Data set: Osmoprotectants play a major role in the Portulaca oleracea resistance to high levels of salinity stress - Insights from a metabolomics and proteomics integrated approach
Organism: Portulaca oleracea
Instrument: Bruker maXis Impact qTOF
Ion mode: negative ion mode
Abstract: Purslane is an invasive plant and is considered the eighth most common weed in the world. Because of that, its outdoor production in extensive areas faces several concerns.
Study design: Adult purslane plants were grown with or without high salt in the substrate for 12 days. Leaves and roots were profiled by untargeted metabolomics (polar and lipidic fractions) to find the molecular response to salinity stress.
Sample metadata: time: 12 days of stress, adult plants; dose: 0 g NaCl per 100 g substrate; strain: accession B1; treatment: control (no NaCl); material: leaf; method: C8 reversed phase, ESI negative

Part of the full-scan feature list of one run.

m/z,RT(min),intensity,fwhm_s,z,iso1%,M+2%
113.9,15.65,1.8e3,39,-,-,-
434.3,15.65,6.2e2,4,-,-,-
160.9,15.66,8.5e2,7,-,-,-
265.1,15.66,5.4e2,2,-,-,-
407.2,15.68,1.5e3,43,-,-,-
341.2,15.68,5.6e2,3,-,-,-
265.1,15.71,5.2e2,4,-,-,-
99.9,15.72,8.9e3,63,-,-,-
144.9,15.72,8.2e3,59,-,-,-
459.3,15.72,5.4e2,1,-,-,-
100.9,15.73,1.7e3,31,-,-,-
455.3,15.78,9.7e2,3,-,-,-
409.2,15.79,1.1e3,3,-,-,-
379.2,15.79,7.3e2,11,-,-,-
459.3,15.80,8.2e2,3,-,-,-
265.1,15.85,6.9e2,3,-,-,-
397.2,15.90,8.8e2,18,-,-,-
265.1,15.91,5.8e2,3,-,-,-
121.0,15.95,8.2e2,4,-,-,-
294.2,15.96,8.5e2,17,-,-,-
212.9,15.99,5.7e2,3,-,-,-
160.9,16.00,8.6e2,5,-,-,-
361.2,16.01,6.0e2,5,-,-,-
293.2,16.02,5.3e3,19,-,-,-
114.9,16.04,5.6e2,2,-,-,-
121.0,16.05,8.3e2,12,-,-,-
84.0,16.07,1.5e3,12,-,-,-
361.2,16.08,7.3e2,4,-,-,-
165.0,16.09,1.1e3,82,-,-,-
379.2,16.09,7.8e2,4,-,-,-
434.3,16.09,6.1e2,2,-,-,-
421.2,16.11,2.0e3,18,-,-,-
323.2,16.15,9.2e2,9,-,-,-
160.9,16.17,6.5e2,5,-,-,-
379.2,16.18,5.4e2,2,-,-,-
103.0,16.21,7.9e2,3,-,-,-
114.9,16.25,5.2e2,2,-,-,-
316.9,16.26,7.2e2,14,-,-,-
121.0,16.29,6.2e2,3,-,-,-
379.2,16.31,9.6e2,24,-,-,-
367.3,16.32,9.1e2,4,-,-,-
89.0,16.36,2.5e3,98,-,-,-
145.9,16.40,7.7e2,17,-,-,-
160.9,16.47,5.4e2,3,-,-,-
145.9,16.49,7.2e2,4,-,-,-
181.0,16.51,1.2e3,64,-,-,-
501.2,16.55,2.9e3,2,-,-,-
100.9,16.56,8.8e2,29,-,-,-
293.2,16.61,5.1e2,2,-,-,-
434.3,16.62,6.9e3,4,-,-,-
501.2,16.62,5.9e3,4,-,-,-
322.1,16.62,9.3e2,103,-,-,-
265.1,16.62,7.2e2,10,-,-,-
117.9,16.67,8.2e2,13,-,-,-
491.2,16.68,1.1e3,10,-,-,-
569.2,16.69,1.4e3,14,-,-,-
121.0,16.70,8.6e2,28,-,-,-
518.2,16.70,1.0e3,6,-,-,-
506.3,16.70,8.4e2,4,-,-,-
433.3,16.71,6.7e4,8,1,21,3
501.2,16.72,8.7e3,8,1,25,-
517.2,16.72,1.6e3,8,-,-,-
293.2,16.75,5.9e2,4,-,-,-
325.2,16.78,3.6e4,28,1,16,4
297.2,16.85,2.1e3,63,-,-,-
461.2,16.88,8.7e2,8,-,-,-
393.2,16.89,5.2e3,15,1,19,-
407.2,16.90,1.1e3,19,-,-,-
113.9,16.91,7.1e2,7,-,-,-
306.9,16.92,6.7e2,6,-,-,-
145.9,16.92,5.6e2,3,-,-,-
452.9,16.95,1.1e3,6,-,-,-
529.1,16.95,6.8e2,4,-,-,-
249.0,16.95,6.2e3,10,-,-,-
316.9,16.95,4.4e3,7,-,-,-
384.9,16.95,2.0e3,6,-,-,-
238.9,16.95,6.6e2,9,-,-,-
160.9,16.96,6.8e2,2,-,-,-
181.0,16.97,3.8e3,10,-,-,-
468.9,16.97,1.0e3,9,-,-,-
84.0,16.97,6.6e2,2,-,-,-
277.1,16.98,5.4e2,3,-,-,-
113.0,16.98,1.9e4,12,-,-,-
400.9,17.00,1.9e3,7,-,-,-
484.9,17.00,1.1e3,6,-,-,-
500.8,17.00,8.0e2,5,-,-,-
568.8,17.00,6.0e2,3,-,-,-
145.9,17.00,6.0e2,3,-,-,-
552.9,17.00,5.8e2,3,-,-,-
332.9,17.01,3.4e3,6,-,-,-
348.9,17.01,2.4e3,5,-,-,-
196.9,17.01,1.7e3,6,-,-,-
416.9,17.01,1.4e3,6,-,-,-
364.9,17.02,8.8e2,4,-,-,-
280.9,17.02,2.0e3,5,-,-,-
432.9,17.02,1.6e3,3,-,-,-
297.1,17.02,1.3e3,1,-,-,-
100.9,17.02,6.0e2,4,-,-,-
129.0,17.03,3.0e3,5,-,-,-
264.9,17.03,3.8e3,7,-,-,-
103.0,17.03,1.3e3,9,-,-,-
297.1,17.05,1.3e3,1,-,-,-
130.0,17.06,1.6e3,8,-,-,-
333.1,17.07,1.5e3,4,-,-,-
409.1,17.07,1.2e3,4,-,-,-
297.1,17.07,3.4e3,2,1,20,-
327.2,17.07,1.5e3,3,-,-,-
379.2,17.07,8.6e2,21,-,-,-
84.0,17.07,7.5e2,4,-,-,-
325.2,17.08,3.4e4,3,-,-,-
265.1,17.08,1.3e4,3,1,13,6
311.2,17.08,6.5e3,2,1,21,-
339.2,17.08,4.3e3,3,1,20,-
321.1,17.08,3.0e3,3,-,-,-
277.1,17.08,9.2e2,3,-,-,-
394.2,17.08,9.1e2,2,-,-,-
231.9,17.09,1.4e3,2,-,-,-
187.9,17.09,1.1e3,3,-,-,-
90.9,17.10,2.6e3,2,-,-,-
194.9,17.10,1.8e3,2,-,-,-
146.9,17.10,1.7e3,3,-,-,-
330.8,17.10,1.4e3,1,-,-,-
182.9,17.10,1.4e3,9,-,-,-
134.9,17.10,1.4e3,4,-,-,-
92.9,17.10,8.9e2,2,-,-,-
340.9,17.10,7.7e3,2,-,-,-
342.9,17.10,5.1e3,2,-,-,-
192.9,17.10,4.6e3,2,-,-,-
344.9,17.10,1.6e3,2,-,-,-
189.9,17.10,1.2e3,2,-,-,-
488.8,17.10,1.2e3,1,-,-,-
175.0,17.11,1.5e3,2,-,-,-
179.0,17.11,7.1e2,2,-,-,-
338.9,17.12,1.6e3,3,-,-,-
235.9,17.12,9.2e2,1,-,-,-
152.9,17.12,6.6e2,1,-,-,-
187.9,17.17,6.5e2,2,-,-,-
338.9,17.17,6.3e2,7,-,-,-
170.9,17.19,1.1e3,6,-,-,-
197.9,17.20,9.6e2,5,-,-,-
172.9,17.20,7.4e2,5,-,-,-
146.9,17.20,2.8e3,37,-,-,-
326.8,17.21,1.2e3,7,-,-,-
180.9,17.22,2.3e3,11,-,-,-
207.9,17.22,9.6e2,6,-,-,-
102.9,17.23,1.4e3,11,-,-,-
262.9,17.23,6.2e2,4,-,-,-
317.9,17.25,7.2e2,3,-,-,-
190.9,17.25,4.8e3,11,-,-,-
336.9,17.25,2.4e3,8,-,-,-
171.9,17.26,1.1e3,7,-,-,-
498.8,17.26,8.4e2,5,-,-,-
235.9,17.27,1.5e3,3,-,-,-
182.9,17.28,5.8e2,3,-,-,-
170.9,17.28,1.0e3,4,-,-,-
160.8,17.29,2.1e3,2,-,-,-
162.8,17.29,2.0e3,2,-,-,-
205.8,17.29,9.4e2,2,-,-,-
136.9,17.29,5.6e2,5,-,-,-
197.8,17.30,1.4e3,2,-,-,-
195.8,17.30,1.2e3,2,-,-,-
207.8,17.30,1.0e3,2,-,-,-
161.8,17.30,8.9e2,2,-,-,-
125.9,17.30,8.0e2,3,-,-,-
157.9,17.31,1.2e3,3,-,-,-
159.9,17.31,7.9e2,2,-,-,-
225.9,17.34,8.2e2,6,-,-,-
144.9,17.35,1.9e3,5,-,-,-
99.9,17.35,9.4e2,2,-,-,-
116.9,17.36,6.8e3,4,1,11,-
115.9,17.37,2.1e3,4,-,-,-
103.9,17.41,1.1e3,40,-,-,-
469.8,17.43,1.2e3,22,-,-,-
453.8,17.43,7.8e2,17,-,-,-
235.9,17.43,2.0e3,44,-,-,-
171.9,17.43,8.8e2,16,-,-,-
498.8,17.44,1.5e3,9,-,-,-
326.8,17.46,1.2e3,14,-,-,-
307.9,17.47,1.6e3,30,-,-,-
225.9,17.47,7.6e2,3,-,-,-
334.9,17.48,5.1e2,2,-,-,-
190.9,17.50,4.7e3,28,-,-,-
317.9,17.50,7.4e2,8,-,-,-
336.9,17.52,2.6e3,18,-,-,-
352.9,17.54,1.8e3,29,-,-,-
498.8,17.54,1.3e3,6,-,-,-
262.9,17.62,8.6e2,24,-,-,-
207.0,17.62,5.3e2,2,-,-,-
207.0,17.72,7.5e2,5,-,-,-
262.9,17.77,6.6e2,4,-,-,-
113.0,17.79,7.9e2,2,-,-,-
103.9,17.91,8.3e2,3,-,-,-
113.0,17.96,6.5e2,5,-,-,-
180.9,17.98,7.0e2,11,-,-,-
207.0,18.01,7.0e2,5,-,-,-
207.0,18.13,6.3e2,10,-,-,-
180.9,18.22,5.6e2,5,-,-,-
207.0,18.35,6.5e2,3,-,-,-
113.0,18.38,6.4e2,5,-,-,-
146.9,18.54,6.4e2,9,-,-,-
190.9,19.06,8.0e2,12,-,-,-
235.9,19.08,6.4e2,5,-,-,-
190.9,19.19,6.1e2,5,-,-,-
